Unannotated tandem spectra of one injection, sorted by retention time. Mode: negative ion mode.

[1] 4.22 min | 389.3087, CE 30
59.0138	100

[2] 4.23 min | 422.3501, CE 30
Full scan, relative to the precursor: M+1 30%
59.0138	100
162.4821	5
400.3111	4
143.1755	4

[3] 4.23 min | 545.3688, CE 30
59.0139	100
61.9687	28
99.8840	26
187.8852	24
61.9885	23

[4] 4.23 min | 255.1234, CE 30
255.2327	100
255.1996	5
255.1613	1
255.1251	1

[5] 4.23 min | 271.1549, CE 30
87.0091	100
59.0138	59
183.1033	44
228.2837	39
137.0617	38
161.1467	36

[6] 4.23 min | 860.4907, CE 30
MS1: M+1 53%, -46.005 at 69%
283.2654	100
467.1923	27
111.0452	26
756.5560	25
152.9967	25

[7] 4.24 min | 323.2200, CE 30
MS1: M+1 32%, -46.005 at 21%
241.2178	100
323.2204	32
59.0140	24
61.9884	24
60.9808	21
89.9712	19

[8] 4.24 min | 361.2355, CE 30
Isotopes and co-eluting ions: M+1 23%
280.2364	100
59.0138	18
279.2341	16
51.5174	8
71.8563	8
158.3853	8
63.4159	7
86.2843	7
179.6628	7

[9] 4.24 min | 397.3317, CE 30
397.3350	100
59.0139	30
325.2008	27
77.9665	24
372.6592	23
61.9549	22

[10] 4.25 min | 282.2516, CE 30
282.2514	100
255.2884	5
73.9683	4
178.1886	4

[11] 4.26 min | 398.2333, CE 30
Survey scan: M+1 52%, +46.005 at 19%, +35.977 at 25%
398.2332	100
102.7669	13
245.7480	12
288.4559	12
132.5770	12
72.8696	11
69.9123	11

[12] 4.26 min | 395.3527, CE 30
395.3569	100
150.1370	12
72.0633	12
278.0694	10

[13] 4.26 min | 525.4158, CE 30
293.0701	100
353.0372	75
59.0138	16
465.4362	10
173.0656	9
120.9229	9

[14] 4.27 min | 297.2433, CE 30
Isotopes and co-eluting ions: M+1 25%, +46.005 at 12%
297.2430	100
207.9445	4

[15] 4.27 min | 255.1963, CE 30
255.2327	100
255.2013	4
255.1614	1
255.2867	1

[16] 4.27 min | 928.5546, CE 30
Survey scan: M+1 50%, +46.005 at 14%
281.2486	100
279.2339	14
152.9957	11
854.5270	11
224.0704	11
247.0765	7

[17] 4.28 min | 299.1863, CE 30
299.1898	100
59.0139	61
217.0037	58
87.0087	35
59.9411	26
55.0541	25
244.7263	23
184.9337	21

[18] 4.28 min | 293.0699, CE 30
293.0705	100
193.1602	20
58.7643	10
120.3772	10

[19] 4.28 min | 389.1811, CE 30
59.0138	100

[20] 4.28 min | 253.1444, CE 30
209.1547	100
171.1037	25
61.6791	15

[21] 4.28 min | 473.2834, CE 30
473.2831	100
59.0138	24
149.8206	5
238.2988	5
111.0460	4
388.0648	4

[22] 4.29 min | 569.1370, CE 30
569.1381	100
353.0369	42
181.9283	18
362.2778	18
201.1368	17
97.9167	16
108.9562	16

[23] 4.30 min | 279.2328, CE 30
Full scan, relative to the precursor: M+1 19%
279.2328	100
279.3135	1
279.1534	1

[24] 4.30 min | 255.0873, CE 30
255.2328	100
255.2003	4
255.3038	1
255.1613	1
255.2866	1

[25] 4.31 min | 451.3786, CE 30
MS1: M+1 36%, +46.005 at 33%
451.3842	100
121.0294	69
130.1548	14
86.0698	14
274.6976	12
77.1019	11

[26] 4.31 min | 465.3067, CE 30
293.0698	100
59.0137	25
294.0712	10
405.2837	7
73.0725	5

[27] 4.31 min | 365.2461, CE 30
59.0136	100
363.3235	87
95.6720	83
63.2718	79
52.5668	76
132.8967	75
73.6396	75
50.2838	73
136.4098	71

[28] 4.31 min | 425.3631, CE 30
425.3677	100
59.0140	17
407.3509	16
191.7745	13

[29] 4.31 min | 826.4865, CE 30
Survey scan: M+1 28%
281.2500	100
283.2642	39
140.0121	35
481.3155	32
478.2944	28
490.8278	27
100.0604	22

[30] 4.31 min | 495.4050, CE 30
495.4095	100
59.0138	43
61.9883	33
435.1565	33

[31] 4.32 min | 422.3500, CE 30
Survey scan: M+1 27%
59.0138	100
106.9013	1
70.9139	1
70.9714	1

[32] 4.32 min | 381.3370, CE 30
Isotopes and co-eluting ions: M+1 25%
381.3379	100
80.3669	3

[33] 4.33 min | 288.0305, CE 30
59.0138	100
227.9733	19
203.9727	12
185.9631	4
229.9890	3
80.8873	3
53.9229	3
228.9815	3

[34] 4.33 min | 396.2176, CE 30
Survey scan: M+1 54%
396.2177	100
334.3479	5
265.7586	4
77.0969	4
104.1223	4

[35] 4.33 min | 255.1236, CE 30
255.2328	100
255.2014	4
255.3034	1
255.1617	1
255.2867	1

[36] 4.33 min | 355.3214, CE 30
59.0138	100
225.1505	51
87.0088	46
89.0243	33
275.2075	30
224.7930	30

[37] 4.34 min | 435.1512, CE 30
255.2332	100
59.0139	98
61.9882	40
97.0666	34
349.7565	33
435.1517	30
140.8387	28
363.8542	27

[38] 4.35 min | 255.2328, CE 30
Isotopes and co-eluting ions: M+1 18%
255.2328	100
255.2014	4
255.1617	1
255.2875	1
255.3031	1

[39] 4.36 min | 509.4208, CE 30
509.4224	100
59.0137	12
493.1445	10
61.9886	10
491.4129	9
86.9411	8
250.8572	7

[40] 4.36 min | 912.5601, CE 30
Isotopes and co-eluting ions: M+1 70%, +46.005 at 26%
281.2489	100
838.5239	55
349.2010	16
279.2318	14

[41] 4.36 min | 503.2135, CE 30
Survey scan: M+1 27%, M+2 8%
503.2148	100
55.9132	6
59.0138	3
487.1857	1
419.1213	1
376.4360	1
91.0859	1
444.2281	1
176.7872	1

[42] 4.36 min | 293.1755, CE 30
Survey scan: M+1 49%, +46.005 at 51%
193.1591	100
293.1740	82
249.1856	73
71.4729	57
58.6901	53
84.6092	48
79.3694	47
115.7188	46

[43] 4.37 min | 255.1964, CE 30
255.2329	100
255.2011	4
255.1615	1
255.3035	1
255.2870	1

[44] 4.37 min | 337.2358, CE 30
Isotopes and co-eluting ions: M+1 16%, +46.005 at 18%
255.2324	100
337.2387	14
59.0139	10
263.9309	8
199.9398	6

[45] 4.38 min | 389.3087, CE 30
59.0138	100
87.0086	7
79.1569	4
57.8779	3
148.0745	3
52.8221	3
57.2030	3
53.4873	3

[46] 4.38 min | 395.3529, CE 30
395.3556	100
58.8874	13
106.9327	12
92.9401	12

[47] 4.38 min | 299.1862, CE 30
217.0039	100
299.1894	92
59.0140	75
87.0092	46
65.9608	32
160.8319	30
82.0804	30
123.8799	28

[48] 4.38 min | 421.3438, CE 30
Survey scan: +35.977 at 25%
59.0138	100
80.9653	3
322.6619	3

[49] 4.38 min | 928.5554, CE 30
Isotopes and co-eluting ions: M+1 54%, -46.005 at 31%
281.2483	100
152.9950	11
168.0436	9
580.4732	8

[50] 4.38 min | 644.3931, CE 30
181.0881	100
283.2658	91
83.0505	86
644.3889	56
210.7662	46

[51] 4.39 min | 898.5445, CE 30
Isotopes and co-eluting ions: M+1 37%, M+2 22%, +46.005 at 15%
267.2322	100
824.5097	97
492.3052	28
269.2497	27
311.2247	24
133.8600	22
119.8386	21
765.8104	21
349.2065	21
553.4994	19

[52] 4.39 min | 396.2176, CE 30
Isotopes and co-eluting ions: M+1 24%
59.0138	100
65.0313	82
65.2891	67

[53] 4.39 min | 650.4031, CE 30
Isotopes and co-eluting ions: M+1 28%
109.0659	100
153.0560	57
464.3152	46
379.2715	28
317.9754	28
171.0663	27
481.6566	26

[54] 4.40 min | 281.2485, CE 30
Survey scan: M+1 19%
281.2486	100
281.1826	1
281.3303	1

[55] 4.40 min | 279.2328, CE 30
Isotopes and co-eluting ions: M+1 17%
279.2332	100
55.9599	3

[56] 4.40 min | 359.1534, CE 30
359.1534	100
59.0138	23
68.0111	4

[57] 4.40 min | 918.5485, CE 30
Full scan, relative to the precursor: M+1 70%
301.2173	100
317.2115	56
303.2314	53
257.2280	30
224.0694	24
168.0429	24
302.2205	19
152.9957	16
295.2636	14
289.1805	12

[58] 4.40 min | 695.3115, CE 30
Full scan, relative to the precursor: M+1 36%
473.2836	100
173.0461	32
474.2884	10
372.9526	9
305.8667	9
409.3075	9
488.9049	8

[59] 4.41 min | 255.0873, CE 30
255.2329	100
255.2018	4
255.3034	1
255.1618	1

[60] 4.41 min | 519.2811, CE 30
59.0139	100
120.8624	47
74.0212	46
156.3257	45

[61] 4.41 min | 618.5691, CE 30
255.2331	100
109.0652	26
397.8855	23
539.9314	23
97.0650	21

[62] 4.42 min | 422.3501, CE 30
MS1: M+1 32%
59.0139	100
61.9883	3

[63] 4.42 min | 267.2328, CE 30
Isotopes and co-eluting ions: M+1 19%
267.2330	100

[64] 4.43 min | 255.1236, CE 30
255.2329	100
255.2016	3
255.1617	1
255.3032	1
255.2868	1

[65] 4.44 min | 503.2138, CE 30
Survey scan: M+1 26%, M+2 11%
87.0089	100
423.3864	96
489.1780	91
99.9005	81
346.2408	80
458.1728	74
99.8922	70
233.0753	66

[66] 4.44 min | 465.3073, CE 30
196.0382	100
59.0139	94
140.0120	71
268.2729	42
405.2854	40
78.9591	24

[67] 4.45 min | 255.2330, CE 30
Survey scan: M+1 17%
255.2329	100
255.2016	4
255.3037	1
255.1619	1

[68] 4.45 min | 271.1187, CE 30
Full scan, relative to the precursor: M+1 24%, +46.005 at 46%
271.1211	100
59.0140	45
183.1035	26
54.0625	21

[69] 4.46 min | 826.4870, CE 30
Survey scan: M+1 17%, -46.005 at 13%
281.2486	100
826.4975	68
140.0123	26
697.7750	25
563.4187	24

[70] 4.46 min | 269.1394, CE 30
159.1290	100

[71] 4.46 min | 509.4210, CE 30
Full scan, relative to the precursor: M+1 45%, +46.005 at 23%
509.4205	100
61.9882	11
97.0656	9
491.4050	9
399.1995	8
89.0228	7
413.6962	7
188.0085	7
87.0087	7

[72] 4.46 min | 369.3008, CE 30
59.0140	100
369.2982	93
313.1692	42
297.4474	38
77.7691	37

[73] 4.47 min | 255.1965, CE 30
255.2328	100
255.2005	4
255.1616	1
255.3033	1
255.2868	1

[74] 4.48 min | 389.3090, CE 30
59.0138	100
87.0092	10
178.0633	5
89.5973	5
90.8381	5

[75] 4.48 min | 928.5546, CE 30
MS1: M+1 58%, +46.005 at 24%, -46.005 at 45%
281.2482	100
464.3168	20
279.2348	19
481.2624	14
199.1517	13
206.9839	13

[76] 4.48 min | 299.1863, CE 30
59.0140	100
217.0030	80
299.1892	76
87.0090	49
85.0302	44
161.1891	36
121.1454	34
219.0743	33
152.9187	31
181.8482	30

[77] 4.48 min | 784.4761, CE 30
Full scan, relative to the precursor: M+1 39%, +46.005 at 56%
281.2504	100
784.4802	99
255.2349	51
149.9686	34

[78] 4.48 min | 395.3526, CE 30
85.0663	100
102.5412	94
97.0666	94
61.7552	89
63.3002	87

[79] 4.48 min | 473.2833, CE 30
473.2823	100
59.0139	49
69.9334	8
83.4907	8

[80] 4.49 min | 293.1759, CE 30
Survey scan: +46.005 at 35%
193.1604	100
293.1743	45

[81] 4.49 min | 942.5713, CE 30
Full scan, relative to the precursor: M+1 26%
295.2642	100
665.5387	14
179.0234	13
729.9747	13

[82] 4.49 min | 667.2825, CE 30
145.0507	100
558.2118	41
143.4119	36
71.3524	35

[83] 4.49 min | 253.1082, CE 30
209.1551	100
121.9623	16
173.9599	15

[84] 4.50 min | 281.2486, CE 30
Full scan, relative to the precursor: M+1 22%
281.2487	100
281.1830	1
281.1408	1
281.3302	1

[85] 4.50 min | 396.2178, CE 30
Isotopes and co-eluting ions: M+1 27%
396.2181	100
94.0308	1
76.9312	1

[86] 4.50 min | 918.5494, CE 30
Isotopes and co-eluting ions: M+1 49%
303.2322	100
301.2174	61
317.2125	42
168.0434	35
257.2284	21
315.1963	20
224.0707	17
528.3085	17
152.9972	15
295.2673	15

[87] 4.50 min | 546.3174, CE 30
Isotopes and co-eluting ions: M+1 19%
464.3154	100
196.0389	18
140.0114	8
61.9885	7
465.3210	6
112.9848	6
78.9586	5
59.0139	4
81.9035	4
201.9439	3

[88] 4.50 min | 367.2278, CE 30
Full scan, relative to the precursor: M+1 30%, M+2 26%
367.2290	100
59.0140	6
303.1538	6
284.0491	6
233.0258	6
236.1339	5
234.0394	5

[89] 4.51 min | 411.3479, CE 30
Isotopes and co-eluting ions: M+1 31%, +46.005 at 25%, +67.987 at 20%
411.3537	100
218.7674	12
134.0521	12
91.9794	10

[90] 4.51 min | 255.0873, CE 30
255.2329	100
255.2014	4
255.3035	1
255.1628	1
255.2867	1

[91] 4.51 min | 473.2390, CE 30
59.0138	100
87.0086	40
71.0956	18

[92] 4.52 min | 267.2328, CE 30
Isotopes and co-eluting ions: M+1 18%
267.2330	100
267.1576	1
267.3080	1
267.2929	1

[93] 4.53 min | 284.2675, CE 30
284.2681	100
92.0697	9
59.0140	8
62.0065	8
87.0090	8
265.3102	8
178.0665	7

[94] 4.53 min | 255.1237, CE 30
255.2328	100
255.2011	4
255.3039	1
255.1615	1

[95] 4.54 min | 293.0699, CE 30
293.0692	100
193.1604	27
63.9715	19
57.0740	19

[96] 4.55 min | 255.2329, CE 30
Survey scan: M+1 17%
255.2328	100
255.2009	4
255.1615	1
255.3036	1
255.2867	1

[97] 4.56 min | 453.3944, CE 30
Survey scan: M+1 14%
453.3977	100
296.9977	7
435.3851	7
134.1222	6
238.1403	6
303.2320	6
97.8800	6

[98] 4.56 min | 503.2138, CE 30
59.0139	100
113.0605	62
110.3529	50
87.6467	47
140.4142	42
82.5898	41
128.2110	41

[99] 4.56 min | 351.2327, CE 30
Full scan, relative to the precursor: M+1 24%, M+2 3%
351.2328	100
61.9884	1
230.1543	1
50.9094	1
78.0340	1
76.0473	1

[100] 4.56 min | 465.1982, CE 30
293.0711	100
196.0378	48
59.0139	48
140.0121	33
78.9590	19
405.2798	14
52.9351	9

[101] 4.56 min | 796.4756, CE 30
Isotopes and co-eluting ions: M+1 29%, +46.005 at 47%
269.2486	100
796.4805	75
130.1232	38
329.1711	37
149.9078	36

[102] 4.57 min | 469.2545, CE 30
59.0142	100
371.0182	90
277.1750	89
113.0609	84
229.0042	81

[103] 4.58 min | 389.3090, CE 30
59.0138	100
95.4979	5
148.5996	5
197.2220	5

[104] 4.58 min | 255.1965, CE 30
255.2328	100
255.2005	4
255.1614	1
255.3033	1
255.2869	1

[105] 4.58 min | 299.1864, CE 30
299.1883	100
59.0140	78
217.0042	62
87.0086	43
228.1706	27
88.8619	25

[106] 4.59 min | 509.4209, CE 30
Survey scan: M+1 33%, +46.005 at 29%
509.4225	100
389.2475	11
132.6524	11
216.1210	10
68.1417	9

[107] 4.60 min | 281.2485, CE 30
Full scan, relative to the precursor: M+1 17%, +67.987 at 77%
281.2486	100
281.1827	1
281.3304	1
281.1410	1

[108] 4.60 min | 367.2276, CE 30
367.2267	100
103.9920	13
132.0750	13

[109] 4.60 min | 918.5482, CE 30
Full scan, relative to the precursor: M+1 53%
303.2323	100
301.2169	41
168.0438	23
317.2132	21
315.1980	20
224.0696	18
152.9956	12
295.2631	11
304.2372	9
125.0009	9

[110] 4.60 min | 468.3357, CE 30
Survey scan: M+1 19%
468.3358	100
61.9884	21
200.0788	11
64.0873	9
407.6606	9

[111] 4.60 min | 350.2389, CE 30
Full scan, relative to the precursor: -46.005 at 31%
268.2364	100
59.0139	16
267.2342	15
350.2397	14
61.9883	7
204.9038	7

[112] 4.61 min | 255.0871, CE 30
255.2328	100
255.2003	4
255.1628	1

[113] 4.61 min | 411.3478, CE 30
411.3525	100
351.2322	41
59.0138	22
357.9232	18

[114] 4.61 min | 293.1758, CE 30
293.1774	100
193.1601	99

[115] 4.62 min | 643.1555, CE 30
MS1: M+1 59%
353.0370	100
284.9745	47
421.0990	14
70.0265	9
592.0637	8
119.0688	8

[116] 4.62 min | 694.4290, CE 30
283.2653	100
153.0555	50
136.2421	45
124.7232	32

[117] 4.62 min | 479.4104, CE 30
479.4135	100
61.9883	17
386.5914	17
135.6152	16
64.1879	16

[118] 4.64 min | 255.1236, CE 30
255.2329	100
255.2006	4
255.1615	1
255.3036	1

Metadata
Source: Caenorhabditis elegans
MS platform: Thermo Orbitrap ID-X Tribrid
Preparation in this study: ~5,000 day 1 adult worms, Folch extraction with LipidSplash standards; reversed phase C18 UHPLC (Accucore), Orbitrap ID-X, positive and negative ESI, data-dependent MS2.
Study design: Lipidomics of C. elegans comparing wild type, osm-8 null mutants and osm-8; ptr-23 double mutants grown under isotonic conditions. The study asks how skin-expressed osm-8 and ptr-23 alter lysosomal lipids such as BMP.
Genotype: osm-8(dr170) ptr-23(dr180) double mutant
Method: negative mode lipidomics, C18
Material: whole worms (day 1 adults)
Time: day 1 adult
Medium: NGM plates with OP50, 51 mM NaCl
Project: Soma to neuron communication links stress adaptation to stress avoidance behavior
